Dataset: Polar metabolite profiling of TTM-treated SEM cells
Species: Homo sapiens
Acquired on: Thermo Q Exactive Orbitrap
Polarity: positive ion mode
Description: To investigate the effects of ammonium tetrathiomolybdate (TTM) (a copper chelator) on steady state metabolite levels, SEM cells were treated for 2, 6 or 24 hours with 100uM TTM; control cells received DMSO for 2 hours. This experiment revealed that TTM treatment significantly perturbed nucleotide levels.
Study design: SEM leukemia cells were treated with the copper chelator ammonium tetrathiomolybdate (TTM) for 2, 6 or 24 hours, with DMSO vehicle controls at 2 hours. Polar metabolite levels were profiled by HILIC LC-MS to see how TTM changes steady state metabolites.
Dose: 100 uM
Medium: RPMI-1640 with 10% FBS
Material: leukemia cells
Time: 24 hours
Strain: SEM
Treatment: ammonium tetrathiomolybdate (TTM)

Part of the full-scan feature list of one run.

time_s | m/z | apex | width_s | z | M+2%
210 | 142.070 | 1.4e5 | 16 | - | -
210 | 384.297 | 1.4e5 | 48 | - | -
210 | 129.066 | 1.3e5 | 10 | - | -
210 | 327.120 | 1.3e5 | 33 | - | -
210 | 169.134 | 1.2e5 | 15 | - | -
211 | 449.970 | 8.3e5 | 31 | - | -
211 | 273.120 | 4.5e5 | 14 | - | -
211 | 175.080 | 3.2e5 | 13 | - | -
211 | 264.079 | 3.1e5 | 23 | - | -
211 | 111.494 | 2.4e5 | 32 | - | -
211 | 362.370 | 2.1e5 | 10 | - | -
211 | 513.087 | 2.0e5 | 18 | - | -
211 | 770.606 | 2.0e5 | 40 | - | -
211 | 383.219 | 2.0e5 | 62 | - | -
211 | 154.087 | 1.8e5 | 18 | - | -
211 | 316.103 | 1.6e5 | 7 | - | -
211 | 211.181 | 1.5e5 | 18 | - | -
211 | 815.698 | 1.4e5 | 22 | - | -
211 | 344.098 | 1.4e5 | 17 | - | -
212 | 213.099 | 7.1e5 | 60 | - | -
212 | 224.104 | 2.7e5 | 34 | - | -
212 | 114.055 | 2.4e5 | 17 | - | -
212 | 380.338 | 2.2e5 | 29 | - | -
212 | 530.290 | 2.0e5 | 8 | - | -
212 | 271.093 | 1.9e5 | 13 | - | -
212 | 422.979 | 1.8e5 | 20 | - | -
212 | 116.071 | 1.8e5 | 31 | - | -
212 | 142.123 | 1.7e5 | 10 | - | -
212 | 663.455 | 1.6e5 | 16 | - | -
212 | 200.104 | 1.4e5 | 24 | - | -
212 | 87.400 | 1.0e5 | 14 | - | -
213 | 155.046 | 6.9e5 | 15 | - | -
213 | 217.082 | 4.4e5 | 15 | - | -
213 | 748.616 | 1.6e5 | 32 | - | -
213 | 187.080 | 1.5e5 | 6 | - | -
213 | 247.083 | 1.5e5 | 22 | - | -
213 | 205.086 | 1.4e5 | 11 | - | -
213 | 232.082 | 1.4e5 | 30 | - | -
214 | 197.056 | 7.3e5 | 17 | - | -
214 | 160.043 | 5.9e5 | 20 | - | -
214 | 107.061 | 5.2e5 | 20 | - | -
214 | 428.952 | 3.3e5 | 25 | - | -
214 | 176.071 | 3.2e5 | 17 | - | -
214 | 170.093 | 2.7e5 | 22 | - | -
214 | 172.074 | 2.7e5 | 13 | - | -
214 | 230.066 | 2.4e5 | 33 | - | -
214 | 522.357 | 2.0e5 | 17 | - | -
214 | 248.077 | 1.8e5 | 9 | - | -
214 | 136.022 | 1.7e5 | 91 | - | -
214 | 468.390 | 1.2e5 | 18 | - | -
216 | 446.005 | 6.8e5 | 28 | - | -
216 | 150.113 | 4.7e5 | 17 | - | -
216 | 214.091 | 4.6e5 | 48 | - | -
216 | 215.067 | 3.1e5 | 15 | - | -
216 | 842.955 | 2.9e5 | 29 | - | -
216 | 189.088 | 2.5e5 | 18 | - | -
216 | 240.143 | 1.2e5 | 37 | - | -
217 | 446.021 | 3.5e5 | 22 | - | -
217 | 229.119 | 3.0e5 | 69 | - | -
217 | 262.202 | 2.3e5 | 22 | - | -
217 | 745.595 | 2.2e5 | 15 | - | -
217 | 240.153 | 1.6e5 | 33 | - | -
217 | 448.364 | 1.5e5 | 24 | - | -
217 | 358.369 | 1.4e5 | 16 | - | -
217 | 277.201 | 1.1e5 | 9 | - | -
217 | 87.624 | 1.0e5 | 6 | - | -
218 | 268.105 | 8.3e5 | 20 | - | -
218 | 301.104 | 2.3e5 | 17 | - | -
218 | 388.255 | 1.6e5 | 15 | - | -
218 | 152.035 | 1.2e5 | 17 | - | -
218 | 264.108 | 1.0e5 | 9 | - | -
219 | 245.066 | 2.4e5 | 16 | - | -
219 | 283.093 | 2.0e5 | 46 | - | -
219 | 258.081 | 1.8e5 | 47 | - | -
220 | 156.150 | 1.2e5 | 17 | - | -
221 | 113.068 | 2.0e5 | 10 | - | -
221 | 292.103 | 1.1e5 | 14 | - | -
222 | 843.950 | 2.1e5 | 29 | - | -
222 | 680.481 | 1.9e5 | 25 | - | -
222 | 569.962 | 1.6e5 | 16 | - | -
222 | 313.104 | 1.1e5 | 16 | - | -
224 | 74.060 | 2.9e5 | 15 | - | -
224 | 344.229 | 1.8e5 | 28 | - | -
224 | 336.312 | 1.4e5 | 31 | - | -
224 | 755.579 | 1.3e5 | 13 | - | -
224 | 368.265 | 1.0e5 | 10 | - | -
224 | 362.370 | 9.9e4 | 12 | - | -
225 | 841.952 | 7.1e5 | 26 | - | -
225 | 459.069 | 4.6e5 | 22 | - | -
225 | 308.280 | 1.5e5 | 18 | - | -
225 | 251.176 | 1.0e5 | 7 | - | -
225 | 520.510 | 9.6e4 | 9 | - | -
226 | 300.202 | 2.1e5 | 23 | - | -
226 | 526.433 | 1.6e5 | 51 | - | -
226 | 394.354 | 1.5e5 | 14 | - | -
227 | 193.163 | 1.3e5 | 16 | - | -
227 | 101.060 | 1.2e5 | 16 | - | -
227 | 79.029 | 8.9e4 | 9 | - | -
228 | 85.076 | 3.9e5 | 8 | - | -
228 | 140.082 | 1.6e5 | 12 | - | -
